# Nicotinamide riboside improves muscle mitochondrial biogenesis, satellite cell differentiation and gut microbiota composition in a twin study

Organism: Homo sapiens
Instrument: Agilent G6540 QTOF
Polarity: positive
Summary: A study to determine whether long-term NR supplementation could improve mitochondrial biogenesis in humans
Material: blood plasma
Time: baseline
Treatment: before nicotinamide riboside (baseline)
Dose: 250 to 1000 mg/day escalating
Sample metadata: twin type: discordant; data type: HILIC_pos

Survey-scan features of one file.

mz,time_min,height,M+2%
585.475,3.02,4.9e2,-
193.142,3.02,4.4e2,-
453.399,3.03,8.1e2,-
566.567,3.03,4.2e2,-
484.381,3.03,4.1e2,-
675.674,3.04,5.6e2,-
114.091,3.04,4.7e2,-
234.099,3.04,3.9e2,-
231.170,3.05,5.2e2,-
157.134,3.05,5.0e2,-
325.203,3.05,3.9e2,-
239.150,3.06,1.0e3,-
406.330,3.06,4.9e2,-
172.098,3.06,4.6e2,-
150.113,3.07,1.4e3,-
409.371,3.07,8.6e2,-
428.383,3.07,7.8e2,-
382.379,3.07,7.5e2,-
195.148,3.07,5.7e2,-
223.217,3.07,5.3e2,-
257.223,3.07,4.5e2,-
148.112,3.07,4.1e2,-
244.191,3.08,1.4e3,-
601.520,3.08,7.8e2,-
885.544,3.08,5.7e2,-
760.579,3.08,4.2e2,-
336.313,3.09,8.8e2,-
285.297,3.09,7.8e2,-
158.964,3.09,7.0e2,-
672.529,3.09,5.8e2,-
337.145,3.09,5.2e2,-
195.184,3.09,5.0e2,-
157.133,3.09,4.7e2,-
283.175,3.09,4.5e2,-
472.376,3.09,4.2e2,-
123.054,3.09,4.0e2,-
194.118,3.10,2.1e3,-
197.130,3.10,9.2e2,-
603.534,3.10,8.5e2,-
272.233,3.10,6.3e2,-
213.142,3.10,5.7e2,-
141.102,3.10,4.3e2,-
340.353,3.11,6.0e2,-
170.129,3.11,4.9e2,-
601.468,3.11,4.6e2,-
363.310,3.12,7.5e2,-
158.067,3.12,7.1e2,-
243.135,3.12,6.6e2,-
319.284,3.12,5.9e2,-
105.041,3.12,4.6e2,-
450.319,3.12,4.1e2,-
440.378,3.12,3.9e2,-
227.175,3.13,1.2e3,-
125.938,3.13,8.5e2,-
162.127,3.13,5.0e2,-
203.065,3.13,4.8e2,-
372.271,3.13,4.5e2,-
266.171,3.13,4.2e2,-
86.909,3.14,1.8e3,-
312.326,3.14,1.1e3,-
199.132,3.14,6.1e2,-
454.376,3.14,4.1e2,-
344.228,3.14,3.9e2,-
378.325,3.15,6.6e2,-
365.342,3.15,6.2e2,-
119.089,3.15,4.3e2,-
145.985,3.17,8.4e2,-
440.383,3.17,4.9e2,-
688.522,3.17,4.9e2,-
289.293,3.17,4.2e2,-
312.158,3.17,4.1e2,-
665.455,3.17,4.1e2,-
107.070,3.17,3.9e2,-
214.183,3.17,3.9e2,-
114.055,3.18,8.9e2,-
266.222,3.18,7.8e2,-
181.134,3.18,5.3e2,-
229.199,3.18,5.2e2,-
265.117,3.18,4.9e2,-
208.169,3.18,4.6e2,-
359.126,3.19,5.8e2,-
171.147,3.19,5.3e2,-
257.221,3.19,4.9e2,-
300.207,3.19,4.0e2,-
132.102,3.20,2.0e3,-
527.435,3.20,1.3e3,-
195.186,3.20,4.9e2,-
702.534,3.20,4.6e2,-
305.264,3.20,4.4e2,-
139.049,3.20,4.1e2,-
385.352,3.21,5.1e2,-
644.494,3.22,6.9e2,-
226.105,3.22,6.7e2,-
577.518,3.22,4.0e2,-
322.284,3.23,8.1e2,-
168.122,3.23,5.5e2,-
585.474,3.23,4.8e2,-
60.081,3.24,6.6e2,-
575.505,3.24,6.6e2,-
242.222,3.24,4.9e2,-
210.161,3.24,4.8e2,-
351.327,3.24,4.8e2,-
923.009,3.25,6.3e2,-
365.345,3.25,5.6e2,-
162.124,3.25,4.7e2,-
131.162,3.25,4.1e2,-
192.139,3.26,1.7e3,-
226.159,3.26,1.3e3,-
422.302,3.26,9.2e2,-
262.255,3.26,6.4e2,-
541.449,3.26,5.3e2,-
319.283,3.26,5.1e2,-
112.895,3.26,4.7e2,-
396.358,3.26,4.2e2,-
358.833,3.27,1.2e3,-
274.874,3.27,1.2e3,-
575.489,3.27,9.6e2,-
190.912,3.27,8.7e2,-
266.151,3.27,6.3e2,-
281.090,3.27,4.6e2,-
526.757,3.28,1.2e3,-
183.006,3.28,1.1e3,-
376.298,3.28,9.6e2,-
610.720,3.28,9.5e2,-
701.409,3.28,9.5e2,-
142.086,3.28,6.8e2,-
316.322,3.28,4.7e2,-
546.728,3.29,9.2e2,-
244.077,3.29,7.7e2,-
156.042,3.30,1.9e3,-
371.257,3.30,1.3e3,-
189.053,3.30,1.2e3,-
714.648,3.30,9.1e2,-
466.291,3.30,5.9e2,-
265.131,3.30,5.2e2,-
1089.981,3.30,5.1e2,-
1216.415,3.31,2.3e3,-
1130.455,3.31,2.2e3,-
156.043,3.31,1.7e3,-
1134.455,3.31,1.1e3,-
1469.302,3.31,1.1e3,-
882.565,3.31,1.1e3,-
798.610,3.31,9.9e2,-
1383.339,3.31,9.5e2,-
921.551,3.31,7.9e2,-
577.368,3.31,6.7e2,-
1388.335,3.31,6.0e2,-
603.519,3.31,5.3e2,-
1341.357,3.31,5.0e2,-
1551.264,3.31,4.9e2,-
1088.474,3.31,4.8e2,-
1595.235,3.31,4.5e2,-
837.591,3.31,4.3e2,-
277.104,3.31,4.0e2,-
1131.953,3.31,3.9e2,-
1384.336,3.32,1.8e3,60
385.270,3.32,1.2e3,-
966.529,3.32,1.2e3,30
401.265,3.32,9.9e2,-
1466.298,3.32,9.7e2,-
1089.472,3.32,9.0e2,-
1425.312,3.32,7.5e2,-
1511.276,3.32,5.9e2,-
233.078,3.32,5.7e2,-
1427.323,3.32,4.9e2,69
605.398,3.32,4.8e2,-
1384.842,3.32,4.1e2,-
1214.415,3.33,1.8e3,-
1298.377,3.33,1.5e3,-
1174.427,3.33,1.2e3,-
489.316,3.33,9.8e2,-
533.340,3.33,8.9e2,-
1006.511,3.33,8.3e2,-
1005.509,3.33,7.7e2,-
1304.366,3.33,4.8e2,-
1136.452,3.33,4.7e2,-
461.307,3.33,4.7e2,-
628.690,3.34,2.1e3,-
374.808,3.34,2.1e3,-
1300.376,3.34,1.9e3,69
1552.258,3.34,1.5e3,90
547.357,3.34,1.4e3,20
591.385,3.34,1.3e3,-
1382.341,3.34,1.2e3,-
376.805,3.34,8.9e2,-
1173.435,3.34,7.9e2,-
1259.394,3.34,6.6e2,-
1256.399,3.34,4.2e2,-
53.620,3.34,4.0e2,-
1556.262,3.34,3.9e2,-
1341.858,3.34,3.9e2,-
1468.298,3.35,1.7e3,-
473.323,3.35,1.1e3,-
546.724,3.35,8.5e2,-
561.373,3.35,7.1e2,-
294.842,3.35,6.1e2,-
1510.269,3.35,5.9e2,-
1593.233,3.35,5.2e2,-
1468.795,3.35,5.2e2,-
1509.288,3.35,4.6e2,-
